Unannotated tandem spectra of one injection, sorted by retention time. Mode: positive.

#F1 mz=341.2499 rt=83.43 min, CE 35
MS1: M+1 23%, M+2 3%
Peak m/z: 323.254; 247.291
Abund: 999; 41

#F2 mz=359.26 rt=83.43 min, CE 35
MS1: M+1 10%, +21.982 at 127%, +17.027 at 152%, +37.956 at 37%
Peak m/z: 341.257; 251.206; 265.230; 323.275; 350.327
Abund: 999; 141; 69; 55; 41

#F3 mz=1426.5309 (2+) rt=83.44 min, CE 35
Peak m/z: 1953.422; 1999.712; 1970.323; 1957.528; 1950.814; 1972.369; 1963.139; 1933.829; 1911.282; 1974.562; 1982.426; 1989.472; 1948.051; 1914.481; 1916.027; 1991.550; 1976.919; 1951.446; 1998.469; 1944.940; 1723.422; 1987.117; 1973.400; 1961.750; 1996.246; 1908.144; 1962.473; 1994.728
Abund: 999; 959; 658; 625; 469; 400; 392; 219; 215; 146; 135; 132; 128; 124; 104; 98; 92; 90; 83; 80; 77; 76; 76; 68; 59; 54; 53; 49

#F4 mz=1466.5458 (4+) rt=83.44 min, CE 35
Peak m/z: 1941.877; 1961.892; 1973.520; 1977.060; 1979.155; 1998.881; 1983.002; 1947.651; 1899.525; 1975.028; 1931.453; 1954.478; 1968.567; 1878.234; 1980.453; 1972.264; 1873.268; 1992.031; 1874.879; 1941.017; 1976.416; 1985.269; 1927.575; 1982.162; 1958.604; 1995.913
Abund: 999; 559; 530; 401; 235; 220; 189; 175; 163; 150; 143; 130; 109; 108; 87; 87; 77; 71; 61; 61; 59; 59; 55; 54; 53; 46

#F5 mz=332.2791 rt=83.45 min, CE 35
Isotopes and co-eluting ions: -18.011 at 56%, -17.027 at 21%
Peak m/z: 279.121; 261.284; 314.391; 286.884; 315.120; 223.175; 235.091; 237.169; 206.893; 283.224; 124.950; 208.266; 242.086; 300.876; 183.059; 203.149; 135.049; 141.066; 255.309; 272.165; 242.938; 275.185; 108.956; 95.081; 259.947
Abund: 999; 767; 673; 513; 458; 376; 356; 324; 262; 239; 208; 201; 154; 145; 136; 124; 104; 103; 103; 98; 73; 67; 67; 67; 54

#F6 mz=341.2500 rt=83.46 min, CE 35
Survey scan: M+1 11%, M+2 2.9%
Peak m/z: 323.255; 247.308; 305.283
Abund: 999; 46; 40

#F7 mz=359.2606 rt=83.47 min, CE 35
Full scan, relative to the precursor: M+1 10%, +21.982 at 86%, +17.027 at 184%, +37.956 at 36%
Peak m/z: 341.289; 251.250; 265.246; 247.210; 278.187
Abund: 999; 220; 126; 76; 56

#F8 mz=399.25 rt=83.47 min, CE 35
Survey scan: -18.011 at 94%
Peak m/z: 381.317; 311.288; 269.119; 283.283; 255.200; 271.243; 285.312; 299.240; 363.337; 282.267; 353.274; 341.251; 241.207; 313.253; 125.079; 312.099; 213.237; 339.363; 310.148; 239.934; 380.345; 324.165; 171.137; 228.065; 185.216
Abund: 999; 515; 230; 179; 169; 138; 134; 128; 94; 94; 89; 81; 80; 76; 73; 67; 66; 66; 58; 49; 49; 48; 47; 45; 43

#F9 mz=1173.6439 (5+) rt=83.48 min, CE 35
Peak m/z: 1992.597; 1952.591; 1917.439; 1976.788; 1959.841
Abund: 999; 120; 63; 52; 50

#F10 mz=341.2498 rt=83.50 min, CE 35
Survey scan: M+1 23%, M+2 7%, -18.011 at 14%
Peak m/z: 323.308; 247.237
Abund: 999; 59

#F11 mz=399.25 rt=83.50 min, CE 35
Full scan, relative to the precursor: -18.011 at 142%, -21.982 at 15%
Peak m/z: 381.293; 297.145; 311.299; 269.175; 283.161; 313.329; 255.146; 277.276; 124.929; 285.225; 268.115; 227.145; 267.012; 363.273; 339.267; 299.285; 257.273; 282.247; 271.215; 382.084; 338.346; 240.145; 325.344; 215.194; 355.392; 241.086; 254.072; 156.933
Abund: 999; 354; 330; 286; 210; 176; 130; 125; 83; 76; 74; 72; 71; 68; 67; 66; 60; 59; 59; 56; 55; 54; 51; 49; 45; 42; 42; 41

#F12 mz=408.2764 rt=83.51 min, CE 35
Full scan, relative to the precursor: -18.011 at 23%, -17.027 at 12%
Peak m/z: 390.328; 341.331; 373.158; 391.183; 265.164; 377.346; 362.076; 217.006; 207.168; 379.937; 349.210; 371.755; 355.350; 331.963; 174.108; 358.688; 352.108
Abund: 999; 621; 461; 360; 188; 121; 81; 76; 75; 71; 63; 61; 60; 55; 54; 43; 40

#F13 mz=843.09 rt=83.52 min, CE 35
Peak m/z: 602.017; 825.755; 697.555; 676.537; 641.491; 824.888
Abund: 999; 970; 941; 475; 436; 411

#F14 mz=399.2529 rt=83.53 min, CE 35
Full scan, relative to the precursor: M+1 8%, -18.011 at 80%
Peak m/z: 381.226; 311.189; 297.253; 269.174; 283.278; 255.185; 382.293; 363.322; 353.146; 241.009; 213.101; 243.052; 299.158; 271.204; 353.762; 313.362; 151.009; 371.353; 225.991; 227.073
Abund: 999; 536; 344; 279; 277; 190; 104; 102; 96; 92; 89; 85; 80; 69; 56; 56; 54; 51; 45; 42

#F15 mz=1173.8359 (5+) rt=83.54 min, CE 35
Peak m/z: 1979.103; 1955.535; 1155.668; 1970.022; 1996.852; 1976.566; 1942.629; 1979.822; 1986.741; 1913.863; 1989.235; 1968.338; 1407.767; 1947.069; 1896.045; 1982.753; 1918.983; 1944.690; 1981.558; 1928.934; 1999.961; 1934.657; 1932.635; 1927.809; 1251.565; 1992.586; 1823.346; 1912.696
Abund: 999; 876; 646; 589; 582; 553; 548; 524; 505; 459; 306; 264; 262; 256; 235; 232; 227; 195; 180; 175; 169; 156; 146; 128; 127; 127; 121; 117

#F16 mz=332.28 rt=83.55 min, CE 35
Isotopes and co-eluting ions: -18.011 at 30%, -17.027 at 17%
Peak m/z: 314.124; 315.126; 279.175; 239.291; 296.979; 151.199; 223.266; 321.168; 255.735; 146.946; 290.940; 264.996; 301.302; 182.911; 202.916; 253.072; 248.042; 123.111; 211.132; 197.062; 285.993; 201.058; 175.228; 171.159; 160.965; 129.043; 213.075; 149.103
Abund: 999; 736; 445; 398; 330; 227; 227; 205; 200; 193; 176; 153; 151; 151; 151; 144; 123; 115; 111; 108; 103; 101; 97; 85; 84; 77; 76; 75

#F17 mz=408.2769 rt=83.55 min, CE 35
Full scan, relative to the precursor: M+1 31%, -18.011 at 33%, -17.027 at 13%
Peak m/z: 341.314; 391.454; 399.386; 373.118; 389.732; 265.110; 271.278; 334.189; 257.106; 315.187; 247.253; 323.332; 209.040; 337.324; 211.212; 293.204; 377.403; 357.193; 343.263; 259.288; 203.159; 241.210; 374.366; 282.033; 215.203; 359.986; 214.235; 362.097
Abund: 999; 713; 524; 324; 273; 266; 208; 207; 207; 168; 167; 148; 143; 132; 102; 92; 89; 84; 84; 82; 75; 73; 71; 67; 67; 62; 59; 58

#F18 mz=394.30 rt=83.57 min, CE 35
Peak m/z: 376.188; 341.094; 272.723; 377.261; 306.380; 245.068; 287.267; 333.842; 345.420; 364.140; 307.227; 363.297; 137.123; 280.179; 338.242; 262.788; 350.091; 346.188; 366.319; 341.710; 297.172; 392.309; 323.294; 185.143; 271.086; 197.107
Abund: 999; 635; 491; 282; 250; 233; 223; 160; 127; 122; 119; 115; 113; 111; 111; 108; 106; 105; 104; 99; 95; 69; 65; 54; 53; 49

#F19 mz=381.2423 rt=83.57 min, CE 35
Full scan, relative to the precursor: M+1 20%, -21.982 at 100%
Peak m/z: 363.238; 200.043
Abund: 999; 40

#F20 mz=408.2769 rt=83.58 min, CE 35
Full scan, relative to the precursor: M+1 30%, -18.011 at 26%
Peak m/z: 341.334; 390.424; 391.131; 389.818; 287.049; 373.074; 180.982; 271.148; 372.117; 318.178; 213.107; 362.298; 359.263; 374.338; 135.067; 350.339; 278.259; 274.318; 392.655; 265.128; 297.284; 227.164; 290.181; 220.909; 137.041; 318.922; 381.227; 167.148
Abund: 999; 875; 451; 436; 328; 313; 234; 163; 151; 151; 140; 113; 100; 84; 80; 76; 75; 73; 70; 67; 62; 60; 60; 58; 57; 55; 51; 46

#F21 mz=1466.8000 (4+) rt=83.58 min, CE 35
Peak m/z: 1998.944; 1964.632; 1988.915; 1983.770; 1996.725; 1975.760; 1991.494; 1993.450; 1945.713; 1994.552; 1908.953; 1980.643; 1951.961; 1787.527; 1953.710; 1917.111; 1979.702; 1983.130; 1992.672; 1957.500; 1827.509; 1891.137; 1972.725; 1969.949; 1815.608; 1988.257; 1950.982; 1874.694
Abund: 999; 779; 665; 545; 491; 379; 357; 356; 356; 246; 226; 222; 205; 184; 143; 140; 130; 124; 124; 119; 114; 112; 94; 91; 87; 77; 76; 60

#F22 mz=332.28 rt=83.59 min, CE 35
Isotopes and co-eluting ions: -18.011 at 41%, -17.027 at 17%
Peak m/z: 314.300; 242.013; 209.246; 146.856; 315.163; 263.938; 223.210; 139.143; 265.151; 197.056; 321.331; 211.096; 96.864; 296.230; 297.330; 107.131; 195.226; 239.167; 151.157; 165.158; 300.312; 226.998; 301.089; 281.064; 253.293
Abund: 999; 966; 607; 314; 284; 266; 236; 222; 162; 155; 152; 145; 144; 123; 108; 100; 92; 90; 82; 82; 81; 65; 59; 54; 48

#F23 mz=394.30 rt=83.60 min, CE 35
Peak m/z: 376.367; 352.886; 363.844; 334.240; 358.852; 377.173; 327.372; 304.372; 338.073; 323.319; 271.127; 375.750; 348.106; 344.921; 352.055; 384.862; 161.206; 298.139; 193.180; 175.879; 213.109; 317.100; 123.998; 154.839
Abund: 999; 406; 273; 272; 265; 243; 215; 159; 152; 140; 137; 134; 129; 126; 107; 100; 97; 84; 83; 75; 70; 67; 50; 47

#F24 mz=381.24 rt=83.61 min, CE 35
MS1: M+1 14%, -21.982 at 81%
Peak m/z: 363.270; 288.317; 290.867; 160.034
Abund: 999; 62; 60; 55

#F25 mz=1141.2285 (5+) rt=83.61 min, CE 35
Peak m/z: 1996.588; 1994.899; 1966.420; 1988.298; 1976.670; 1998.599; 1952.252; 1959.245; 1928.990; 1871.332; 1991.365; 1987.278; 1949.022; 1825.453; 1909.424; 1995.898; 1903.295; 1330.891; 1975.197; 1793.263
Abund: 999; 786; 659; 366; 334; 280; 237; 222; 205; 141; 122; 120; 89; 88; 69; 60; 47; 44; 42; 40

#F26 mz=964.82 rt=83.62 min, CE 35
Peak m/z: 952.400; 946.482; 852.314; 897.513; 606.438
Abund: 999; 274; 214; 147; 111

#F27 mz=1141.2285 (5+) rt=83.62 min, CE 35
Peak m/z: 1978.119; 1968.432; 1942.777; 1796.260; 1961.885; 1981.423; 1942.104; 1826.410; 1976.740; 1887.334; 1992.092; 1911.897; 1999.997; 1993.442; 1883.358; 1123.326; 1955.981; 1366.665; 1958.883; 1969.888; 1953.745; 1984.974; 1995.275; 1898.829; 1948.405; 1944.794; 1989.199; 1946.378
Abund: 999; 449; 360; 311; 283; 250; 235; 220; 206; 181; 180; 174; 155; 149; 145; 135; 105; 98; 85; 81; 80; 73; 71; 68; 68; 66; 50; 48

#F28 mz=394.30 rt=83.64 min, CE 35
Peak m/z: 375.982; 341.390; 366.092; 323.288; 197.084; 377.300; 375.079; 364.013; 202.118; 198.926; 167.021; 271.199; 327.392; 358.792; 299.263; 349.283
Abund: 999; 763; 504; 373; 356; 333; 207; 201; 195; 149; 145; 119; 81; 80; 70; 65

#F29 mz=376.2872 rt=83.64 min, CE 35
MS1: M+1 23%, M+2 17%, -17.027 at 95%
Peak m/z: 341.365; 358.407; 327.142; 359.262; 298.968; 259.222; 325.213; 258.085; 294.313; 313.216; 281.189; 357.270; 209.203; 121.138; 196.970; 344.995; 275.022; 360.942; 227.121; 273.275; 287.239
Abund: 999; 886; 557; 440; 163; 159; 139; 118; 110; 92; 84; 68; 59; 59; 57; 52; 50; 48; 42; 41; 40

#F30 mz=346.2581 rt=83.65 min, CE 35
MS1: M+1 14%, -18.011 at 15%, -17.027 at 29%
Peak m/z: 328.928; 275.221; 279.204; 328.030; 293.226; 235.182; 195.133; 253.176; 237.178; 227.064; 158.963; 153.035; 150.829; 249.079; 177.010; 183.205; 126.968; 221.084; 179.124; 269.183; 217.170; 136.899; 185.059; 243.149; 311.125; 210.955; 191.110; 209.160
Abund: 999; 479; 440; 406; 337; 312; 270; 231; 157; 142; 141; 130; 129; 127; 124; 114; 100; 100; 100; 98; 89; 85; 85; 78; 67; 66; 65; 64

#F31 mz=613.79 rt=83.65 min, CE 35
Peak m/z: 443.132; 476.388; 552.545; 453.385; 596.816; 487.139; 482.040; 596.177; 548.848; 331.010; 555.503; 417.104; 438.014; 221.052; 437.143; 452.336; 577.842; 374.232
Abund: 999; 744; 698; 556; 522; 490; 488; 430; 350; 271; 238; 222; 222; 221; 157; 142; 141; 140

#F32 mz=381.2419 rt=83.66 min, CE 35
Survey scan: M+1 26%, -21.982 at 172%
Peak m/z: 363.206
Abund: 999

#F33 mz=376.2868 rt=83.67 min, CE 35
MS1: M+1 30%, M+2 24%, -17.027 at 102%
Peak m/z: 341.344; 358.923; 340.722; 181.002; 223.888; 184.992; 368.677
Abund: 999; 584; 220; 112; 66; 53; 45

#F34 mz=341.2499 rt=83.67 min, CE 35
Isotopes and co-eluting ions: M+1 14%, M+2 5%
Peak m/z: 325.318; 307.193
Abund: 999; 91

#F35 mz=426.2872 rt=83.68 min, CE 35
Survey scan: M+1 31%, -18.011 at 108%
Peak m/z: 408.135; 339.344; 408.838; 390.145; 366.225; 373.219; 335.364; 381.155; 260.084; 263.150; 409.486
Abund: 999; 101; 97; 92; 70; 66; 56; 52; 49; 48; 48

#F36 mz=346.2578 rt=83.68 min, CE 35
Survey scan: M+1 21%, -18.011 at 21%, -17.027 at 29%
Peak m/z: 328.326; 329.292; 279.242; 310.224; 293.169; 251.218; 274.956; 297.091; 197.167; 227.094; 239.181; 135.127; 245.798; 268.839; 315.258; 311.215; 223.024; 185.031; 144.861; 261.306; 151.196; 217.089; 231.156; 270.324; 230.119; 209.233; 211.040; 213.216
Abund: 999; 818; 584; 346; 345; 285; 230; 225; 214; 210; 176; 167; 166; 162; 156; 155; 138; 136; 134; 126; 119; 112; 112; 105; 105; 104; 100; 84

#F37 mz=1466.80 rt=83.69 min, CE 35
Peak m/z: 979.620; 549.793
Abund: 999; 999

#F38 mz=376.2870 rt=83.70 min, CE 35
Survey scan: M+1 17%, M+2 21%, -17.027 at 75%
Peak m/z: 341.131; 327.219; 359.373; 149.154; 179.916; 279.186; 285.746; 123.156; 356.156; 333.345; 349.415; 113.002; 316.313; 323.279; 256.894; 274.328; 181.182; 241.298; 206.117; 226.852; 232.120; 203.779; 326.276
Abund: 999; 415; 347; 105; 99; 98; 95; 87; 78; 76; 61; 61; 60; 58; 54; 53; 50; 49; 48; 47; 46; 45; 41

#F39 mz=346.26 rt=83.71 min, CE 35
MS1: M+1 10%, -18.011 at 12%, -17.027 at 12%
Peak m/z: 328.206; 275.137; 293.341; 279.344; 329.106; 182.877; 197.216; 211.158; 148.972; 227.207; 193.127; 237.088; 175.089; 253.205; 235.104; 151.096; 121.076; 164.871; 132.825; 297.345; 281.067; 315.169; 160.990; 255.232; 179.132; 232.995; 269.128; 139.081
Abund: 999; 402; 365; 303; 291; 179; 172; 160; 129; 114; 111; 91; 84; 84; 80; 80; 72; 68; 64; 60; 60; 60; 59; 58; 57; 56; 47; 45

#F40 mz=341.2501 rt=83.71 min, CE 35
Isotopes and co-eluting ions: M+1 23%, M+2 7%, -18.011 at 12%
Peak m/z: 325.230; 307.312; 247.224
Abund: 999; 57; 40

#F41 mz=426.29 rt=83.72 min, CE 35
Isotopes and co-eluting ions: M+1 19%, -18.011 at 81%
Peak m/z: 408.175; 281.272; 384.897; 366.114; 367.367; 409.360; 394.407; 405.087; 389.843; 380.151; 298.023; 291.270; 266.286; 354.398; 242.265; 411.234; 391.079; 303.108; 266.896; 338.095; 238.217; 322.324; 406.080; 402.961; 360.250; 381.373; 307.675; 356.295
Abund: 999; 196; 195; 141; 127; 107; 103; 103; 95; 85; 83; 74; 68; 64; 63; 58; 57; 53; 51; 51; 50; 48; 43; 41; 41; 41; 41; 40

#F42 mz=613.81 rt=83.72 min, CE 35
Peak m/z: 596.380; 407.682; 533.572; 436.925; 595.384; 360.196; 422.334; 501.394; 597.206; 483.524; 357.282; 453.391; 355.803; 511.530; 225.993; 577.440; 475.028; 493.354; 401.766; 546.370; 432.783; 333.124; 358.342; 578.828; 381.433; 435.015; 413.178
Abund: 999; 766; 632; 502; 499; 438; 386; 359; 340; 334; 266; 249; 220; 198; 182; 172; 144; 135; 134; 134; 129; 126; 120; 101; 97; 97; 84

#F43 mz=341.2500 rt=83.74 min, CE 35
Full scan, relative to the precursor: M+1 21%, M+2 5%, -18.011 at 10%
Peak m/z: 325.275; 307.254
Abund: 999; 67

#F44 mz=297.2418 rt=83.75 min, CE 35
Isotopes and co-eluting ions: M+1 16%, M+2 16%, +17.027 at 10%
Peak m/z: 279.129; 239.231; 197.093; 233.030; 261.177; 210.956; 243.176
Abund: 999; 159; 56; 52; 52; 51; 45

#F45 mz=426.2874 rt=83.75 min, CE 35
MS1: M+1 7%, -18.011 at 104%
Peak m/z: 408.327; 409.351; 385.867; 281.175; 411.239; 204.083; 298.174; 335.720; 300.143; 354.215; 312.319; 372.899; 349.357; 380.723; 377.449; 366.064; 323.384; 211.073
Abund: 999; 109; 109; 98; 97; 92; 83; 78; 68; 61; 61; 56; 50; 50; 49; 49; 48; 41

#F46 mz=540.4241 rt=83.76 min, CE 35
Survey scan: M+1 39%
Peak m/z: 340.375; 522.822
Abund: 999; 67

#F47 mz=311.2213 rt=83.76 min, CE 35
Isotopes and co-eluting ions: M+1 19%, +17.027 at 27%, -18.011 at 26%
Peak m/z: 293.260; 253.178; 275.248
Abund: 999; 114; 108

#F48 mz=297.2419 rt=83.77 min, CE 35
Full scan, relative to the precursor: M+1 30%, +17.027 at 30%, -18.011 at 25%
Peak m/z: 279.193; 261.145; 239.124; 251.034; 197.187; 221.170; 225.179
Abund: 999; 120; 119; 86; 64; 63; 44

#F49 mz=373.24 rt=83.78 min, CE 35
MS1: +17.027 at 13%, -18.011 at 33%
Peak m/z: 355.398; 283.105; 354.694; 279.291; 251.177; 248.248; 178.962; 295.164; 261.330; 364.124; 311.326; 356.380; 315.268; 225.227; 282.122; 195.183; 323.022; 299.265; 209.073
Abund: 999; 370; 292; 195; 166; 155; 148; 131; 108; 86; 66; 62; 61; 60; 58; 55; 48; 46; 40

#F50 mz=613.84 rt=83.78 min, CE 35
Peak m/z: 461.074; 523.044; 596.134; 485.082; 558.291; 435.104; 532.301; 555.411; 373.022; 422.719; 545.432; 596.803; 489.533; 582.615; 503.660; 469.543; 484.278; 490.343; 487.301; 577.249; 552.565; 313.136
Abund: 999; 924; 800; 790; 654; 602; 572; 487; 457; 360; 349; 312; 305; 305; 295; 254; 238; 201; 187; 174; 134; 133

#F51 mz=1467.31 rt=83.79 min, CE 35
Peak m/z: 1197.607; 499.017
Abund: 999; 287

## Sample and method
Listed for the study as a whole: food metagenome, blank sample
Instrument: LTQ-FT (Thermo Fisher Scientific)
This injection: food: Honey; organism: food metagenome
Dataset: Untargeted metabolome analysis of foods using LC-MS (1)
